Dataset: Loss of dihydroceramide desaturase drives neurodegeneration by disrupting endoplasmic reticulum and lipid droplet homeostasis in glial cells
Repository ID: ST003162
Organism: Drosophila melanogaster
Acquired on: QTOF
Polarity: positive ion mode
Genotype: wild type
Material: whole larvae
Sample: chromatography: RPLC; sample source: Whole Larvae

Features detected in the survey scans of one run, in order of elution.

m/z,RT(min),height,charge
655.470,18.02,3.9e3,1
578.660,18.02,1.9e3,1
639.495,18.04,6.2e3,1
288.922,18.06,1.8e3,-
562.517,18.06,1.7e3,-
575.492,18.07,1.7e3,-
490.425,18.09,2.1e3,-
574.504,18.09,1.7e3,-
595.588,18.09,1.6e3,-
805.580,18.09,1.5e3,-
537.535,18.10,1.0e4,1
593.418,18.10,9.9e3,1
540.535,18.10,2.4e3,-
642.565,18.10,2.1e3,1
656.582,18.11,3.3e3,1
625.643,18.11,2.8e3,-
601.479,18.11,1.5e3,-
559.517,18.11,4.9e3,1
624.640,18.13,5.7e3,-
864.713,18.14,5.6e3,1
1068.848,18.15,2.0e3,1
114.091,18.15,1.5e3,-
810.598,18.16,2.7e3,1
155.129,18.17,2.5e3,-
619.433,18.22,7.8e3,1
603.459,18.23,1.1e4,1
682.598,18.23,2.4e3,-
668.584,18.23,1.6e3,-
814.632,18.26,2.0e3,1
574.517,18.26,1.7e3,-
453.229,18.27,1.5e3,-
704.555,18.29,1.5e3,-
604.528,18.30,1.5e3,-
624.520,18.34,1.1e4,1
274.156,18.34,2.3e3,-
708.613,18.34,1.9e3,1
645.449,18.35,6.6e3,1
629.475,18.35,8.8e3,1
546.524,18.35,7.6e3,1
665.655,18.35,1.9e3,-
1024.822,18.36,2.9e3,1
602.491,18.37,2.5e3,-
805.580,18.39,1.8e3,-
563.464,18.40,2.2e3,-
820.687,18.43,3.5e3,1
730.573,18.45,3.7e3,1
1072.307,18.45,2.6e3,1
792.555,18.48,6.3e3,1
790.533,18.48,2.9e3,1
768.562,18.50,6.2e3,-
769.556,18.50,2.8e3,1
724.527,18.50,1.9e3,-
778.589,18.51,7.1e3,1
1347.881,18.51,3.6e3,1
1342.925,18.51,2.0e3,1
794.565,18.51,1.7e3,-
683.488,18.51,1.4e3,-
1251.926,18.52,8.1e3,1
668.619,18.53,1.5e3,-
657.468,18.54,1.8e3,-
1155.970,18.54,1.8e3,1
311.258,18.54,1.6e3,-
549.487,18.55,3.4e3,1
313.274,18.55,1.5e3,-
650.535,18.55,3.2e3,1
655.490,18.56,2.2e3,1
772.587,18.56,1.8e3,1
980.796,18.58,4.7e3,1
611.185,18.60,2.0e3,-
612.183,18.61,1.5e3,-
610.184,18.62,3.1e3,-
633.473,18.62,2.5e3,-
339.290,18.62,1.5e3,-
1277.941,18.62,1.5e3,1
575.503,18.67,1.7e3,-
631.571,18.69,1.5e3,-
776.660,18.71,1.6e3,1
630.543,18.74,4.0e3,1
590.546,18.75,2.8e3,1
936.770,18.80,4.4e3,1
636.556,18.84,6.8e3,1
610.586,18.84,1.7e3,-
654.658,18.84,1.5e3,-
657.485,18.85,5.8e3,1
548.540,18.85,5.7e3,1
667.670,18.85,4.2e3,1
604.506,18.85,4.2e3,-
653.656,18.85,2.2e3,-
605.508,18.88,2.0e3,-
620.559,19.04,1.6e3,-
892.744,19.05,4.3e3,1
605.476,19.09,1.4e3,-
1146.324,19.10,1.5e3,1
600.520,19.12,1.8e3,-
160.181,19.13,2.7e3,-
129.102,19.13,1.6e3,-
164.922,19.14,1.9e3,-
587.548,19.16,6.9e3,1
274.157,19.16,1.5e3,-
652.671,19.18,8.6e3,1
623.619,19.18,2.2e3,-
603.523,19.18,1.7e3,-
146.165,19.19,4.0e3,-
696.614,19.23,2.3e3,1
647.465,19.24,8.0e3,1
710.629,19.25,2.7e3,1
597.600,19.27,1.6e3,-
614.547,19.28,2.2e3,1
596.597,19.30,3.5e3,-
848.719,19.33,2.8e3,1
652.551,19.34,5.2e3,1
657.506,19.34,3.5e3,1
673.480,19.34,3.1e3,1
591.496,19.40,3.6e3,1
607.470,19.41,2.1e3,-
577.519,19.48,1.7e3,-
684.203,19.49,7.9e3,1
639.576,19.55,1.5e3,-
659.500,19.57,4.0e3,1
638.573,19.57,3.2e3,-
643.527,19.58,6.2e3,1
679.431,19.61,1.9e3,1
158.964,19.65,1.4e3,-
123.090,19.67,2.3e3,-
441.298,19.70,2.7e3,1
616.564,19.83,1.9e3,-
745.595,19.98,1.6e3,-
628.551,20.01,2.2e3,1
633.507,20.06,1.5e3,-
84.080,20.06,1.5e3,-
90.977,20.07,2.9e3,-
771.611,20.07,1.7e3,1
616.583,20.07,1.6e3,-
694.718,20.10,9.5e3,1
680.702,20.10,4.0e3,1
593.598,20.11,6.4e3,1
615.580,20.11,3.1e3,-
659.522,20.11,7.7e3,1
654.566,20.12,1.1e4,1
738.660,20.12,2.0e3,1
675.496,20.13,4.4e3,1
797.627,20.15,1.8e3,1
680.582,20.19,1.9e3,-
226.952,20.22,2.8e3,-
685.538,20.26,1.8e3,1
619.527,20.27,6.8e3,1
635.500,20.27,2.6e3,1
211.194,20.27,1.4e3,-
614.571,20.28,1.8e3,-
645.543,20.33,1.6e3,-
123.090,20.34,2.0e3,-
758.221,20.35,6.7e3,1
624.630,20.40,5.4e3,1
164.922,20.40,1.5e3,-
698.254,20.42,1.7e3,1
216.923,20.51,1.7e3,-
945.808,20.52,1.6e3,-
677.512,20.53,2.0e3,-
740.675,20.55,1.5e3,-
656.582,20.56,4.6e3,1
661.537,20.57,3.9e3,1
123.089,20.61,2.2e3,-
760.862,20.69,2.0e3,1
704.528,20.75,1.6e3,-
687.553,20.77,5.9e3,1
682.598,20.78,7.1e3,1
703.527,20.78,3.7e3,-
766.691,20.79,2.2e3,1
752.676,20.79,1.5e3,1
727.566,20.81,1.7e3,1
749.548,20.83,5.3e3,-
744.591,20.83,4.6e3,1
765.523,20.84,1.9e3,-
708.613,20.88,6.6e3,1
729.543,20.88,3.8e3,1
713.569,20.89,6.3e3,1
792.706,20.89,2.0e3,1
123.088,20.90,1.6e3,-
551.388,20.93,7.5e3,1
663.532,21.01,2.4e3,1
647.560,21.02,7.2e3,1
642.602,21.02,1.9e3,1
832.239,21.04,2.6e3,-
834.238,21.04,2.2e3,1
774.271,21.04,1.5e3,-
833.241,21.04,2.3e3,-
772.273,21.04,2.2e3,-
773.274,21.04,1.7e3,-
755.559,21.07,2.1e3,-
740.587,21.08,2.2e3,-
123.089,21.09,1.8e3,-
734.629,21.09,3.8e3,1
739.584,21.10,3.2e3,-
788.894,21.18,5.6e3,1
737.562,21.21,1.7e3,-
705.543,21.24,5.7e3,1
754.691,21.24,3.3e3,1
740.675,21.24,1.5e3,-
768.707,21.25,4.5e3,1
699.595,21.25,2.4e3,1
786.700,21.26,1.7e3,1
800.716,21.27,3.3e3,1
721.577,21.27,2.6e3,1
733.562,21.31,1.6e3,-
732.561,21.33,4.1e3,-
123.087,21.37,1.9e3,-
780.707,21.43,3.5e3,1
794.722,21.44,5.4e3,1
731.558,21.45,7.6e3,-
820.738,21.49,4.4e3,1
759.577,21.49,1.6e3,-
757.574,21.52,6.5e3,1
806.722,21.52,2.5e3,1
777.672,21.53,1.4e3,1
123.090,21.54,1.7e3,-
907.259,21.56,1.6e3,1
846.291,21.57,2.7e3,1
698.630,21.57,2.0e3,1
703.584,21.57,1.5e3,-
762.660,21.57,7.8e3,1
767.615,21.57,6.8e3,1
846.754,21.57,2.0e3,1
783.589,21.58,3.5e3,1
906.258,21.58,1.6e3,-
93.037,21.62,1.8e3,-
724.644,21.62,2.4e3,-
729.600,21.63,2.7e3,1
123.089,21.71,2.3e3,-
725.648,21.73,1.6e3,-
750.659,21.77,1.9e3,1
755.615,21.78,1.6e3,1
733.574,21.85,1.0e4,1
753.671,21.85,2.0e3,-
782.723,21.86,7.0e3,1
768.707,21.86,3.1e3,1
754.685,21.87,2.3e3,1
779.686,21.89,3.3e3,-
808.738,21.90,1.0e4,1
794.722,21.90,3.9e3,1
780.699,21.91,3.0e3,1
850.776,21.92,1.9e3,-
821.741,21.93,1.5e3,-
834.754,21.94,6.0e3,1
806.713,21.94,1.8e3,-
785.605,21.95,1.0e4,1
848.769,21.95,8.7e3,1
805.702,21.95,1.9e3,-
820.738,21.96,2.2e3,-
920.311,21.99,2.4e3,1
790.692,22.00,9.9e3,1
795.647,22.01,7.4e3,1
811.620,22.01,4.4e3,1
980.277,22.01,1.7e3,-
860.769,22.08,1.8e3,-
874.785,22.10,2.9e3,-
726.661,22.11,2.9e3,-
875.788,22.12,1.7e3,-
731.615,22.13,2.5e3,1
727.664,22.14,1.9e3,-
821.662,22.15,3.1e3,1
816.707,22.16,3.4e3,1
837.636,22.16,1.8e3,1
158.964,22.16,1.5e3,-
752.676,22.16,4.2e3,1
836.767,22.16,1.5e3,-
757.631,22.17,3.5e3,1
349.215,22.18,2.0e3,-
773.607,22.18,1.7e3,-
778.692,22.21,2.0e3,-
783.647,22.23,1.7e3,1
123.091,22.26,1.7e3,-
82.945,22.31,1.4e3,-
997.328,22.32,1.8e3,-
994.330,22.34,3.2e3,1
761.605,22.38,9.3e3,1
781.702,22.39,2.4e3,-
796.738,22.40,3.9e3,-
782.718,22.40,2.6e3,1
809.738,22.40,2.4e3,-
495.440,22.40,1.8e3,-
807.718,22.41,4.4e3,-
822.754,22.42,7.7e3,1
808.733,22.42,5.1e3,-
521.452,22.43,2.1e3,-
848.770,22.45,6.5e3,1
834.748,22.45,4.5e3,1
833.734,22.45,3.9e3,-
888.801,22.48,6.1e3,1
363.231,22.48,4.0e3,-
859.750,22.48,2.3e3,-
860.761,22.49,2.1e3,1
902.817,22.50,1.0e4,1
839.652,22.50,8.9e3,1
874.785,22.50,2.6e3,1
845.739,22.53,6.2e3,-
844.738,22.54,7.1e3,-
865.666,22.54,2.3e3,1
849.694,22.55,5.0e3,1
928.831,22.55,2.5e3,1
846.741,22.55,2.2e3,-
755.695,22.56,2.2e3,-
754.692,22.61,4.1e3,-
1068.347,22.62,3.1e3,-
759.647,22.62,2.7e3,1
870.752,22.62,1.5e3,1
1069.349,22.64,3.5e3,1
780.707,22.65,5.3e3,1
785.662,22.65,3.3e3,1
811.678,22.66,2.1e3,1
801.636,22.66,1.5e3,-
980.863,22.67,1.5e3,1
896.769,22.68,5.6e3,1
917.700,22.68,2.0e3,1
901.725,22.69,4.3e3,1
806.723,22.70,3.3e3,-
82.945,22.72,1.5e3,-
904.726,22.72,1.5e3,-
205.069,22.75,2.1e3,-
789.636,22.83,3.7e3,1
838.784,22.84,7.1e3,1
857.636,22.84,1.5e3,1
835.750,22.85,4.8e3,-
824.766,22.85,3.2e3,-
884.655,22.85,2.2e3,1
850.785,22.86,1.1e4,1
836.765,22.86,7.5e3,1
93.037,22.86,1.7e3,-
1143.368,22.87,3.1e3,1
549.487,22.87,1.6e3,1
876.800,22.88,8.3e3,1
862.780,22.88,5.9e3,1
1142.366,22.88,2.7e3,-
910.671,22.88,1.6e3,1
861.765,22.89,4.7e3,-
916.832,22.91,6.2e3,1
930.847,22.92,9.5e3,1
867.682,22.92,5.5e3,1
902.816,22.92,2.5e3,1
888.794,22.92,1.9e3,1
887.780,22.92,1.9e3,-
877.725,22.99,7.9e3,1
942.847,22.99,3.2e3,1
893.698,22.99,2.9e3,1
956.863,22.99,4.4e3,1
968.861,22.99,1.4e3,-
919.713,23.01,1.7e3,1
898.785,23.02,8.3e3,1
903.740,23.02,4.4e3,1
982.877,23.02,2.4e3,1
787.678,23.03,3.5e3,1
123.089,23.03,1.9e3,-
808.738,23.04,7.4e3,1
782.723,23.04,7.1e3,1
813.694,23.04,4.0e3,1
364.234,23.04,1.5e3,-
834.754,23.07,4.3e3,-
1216.385,23.07,2.4e3,1
839.710,23.09,2.7e3,-
926.801,23.10,1.8e3,1
840.713,23.13,1.6e3,-
817.666,23.20,1.7e3,-
801.694,23.22,5.5e3,1
885.667,23.22,2.0e3,-
1290.403,23.22,1.5e3,-
880.830,23.23,8.7e3,1
864.796,23.23,7.6e3,1
866.815,23.23,5.8e3,1
863.780,23.23,5.3e3,-
912.687,23.23,2.8e3,-
1291.405,23.23,2.2e3,1
889.796,23.24,4.0e3,-
869.699,23.25,9.2e3,1
904.832,23.25,7.7e3,1
890.810,23.25,5.6e3,1
913.689,23.25,1.7e3,-
938.702,23.25,1.5e3,-
895.712,23.28,3.1e3,1
930.848,23.28,1.7e3,1
879.740,23.28,9.0e3,1
958.879,23.28,7.8e3,1
916.823,23.28,1.5e3,-
944.864,23.29,4.4e3,1
900.801,23.31,9.4e3,1
905.756,23.31,4.1e3,1
970.878,23.31,1.6e3,1
984.894,23.32,2.9e3,1
915.811,23.32,1.6e3,-
123.088,23.33,1.9e3,-
836.770,23.37,8.2e3,1
1365.423,23.37,1.4e3,1
810.754,23.38,9.9e3,1
815.709,23.38,4.1e3,1
841.725,23.38,3.3e3,1
504.353,23.39,1.8e3,-
274.156,23.41,2.6e3,-
862.785,23.42,3.8e3,-
94.040,23.42,2.2e3,-
194.117,23.42,1.9e3,-
123.087,23.53,2.0e3,-
871.715,23.54,6.0e3,1
